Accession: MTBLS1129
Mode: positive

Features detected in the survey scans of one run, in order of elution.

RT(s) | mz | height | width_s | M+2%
227 | 913.888 | 6.3e3 | 3 | -
227 | 761.751 | 5.1e3 | 3 | -
227 | 914.495 | 4.8e3 | 3 | -
227 | 81.521 | 1.1e4 | 81 | -
227 | 761.585 | 5.2e3 | 8 | -
227 | 124.086 | 4.4e3 | 42 | -
227 | 606.044 | 3.2e3 | 2 | -
228 | 611.055 | 4.3e4 | 2 | -
228 | 907.561 | 2.0e4 | 2 | -
228 | 612.707 | 1.9e4 | 2 | -
228 | 605.378 | 6.7e3 | 2 | -
228 | 385.147 | 6.1e3 | 3 | -
228 | 759.572 | 5.6e3 | 22 | -
228 | 910.538 | 5.5e3 | 2 | -
228 | 126.989 | 3.5e3 | 185 | -
228 | 464.036 | 3.2e3 | 2 | -
228 | 112.978 | 8.7e3 | 124 | -
228 | 910.040 | 6.7e3 | 3 | -
228 | 505.722 | 3.6e3 | 3 | -
228 | 620.053 | 6.8e3 | 3 | -
228 | 279.092 | 6.6e3 | 86 | -
228 | 474.057 | 4.7e3 | 3 | -
228 | 614.708 | 4.1e3 | 2 | -
228 | 469.550 | 3.7e3 | 2 | -
229 | 625.730 | 3.7e4 | 3 | -
229 | 929.574 | 1.8e4 | 2 | -
229 | 627.381 | 1.7e4 | 2 | -
229 | 932.054 | 6.1e3 | 3 | -
229 | 475.043 | 5.1e3 | 2 | -
229 | 473.807 | 5.0e3 | 3 | -
229 | 475.294 | 4.0e3 | 2 | -
229 | 724.420 | 3.9e3 | 3 | -
229 | 469.800 | 3.4e3 | 3 | -
229 | 629.049 | 4.1e3 | 2 | -
229 | 562.358 | 4.4e4 | 2 | 4
229 | 640.405 | 3.9e4 | 2 | -
229 | 130.967 | 1.6e4 | 108 | -
229 | 642.057 | 1.6e4 | 2 | -
229 | 702.440 | 9.0e3 | 2 | -
229 | 485.065 | 8.1e3 | 2 | -
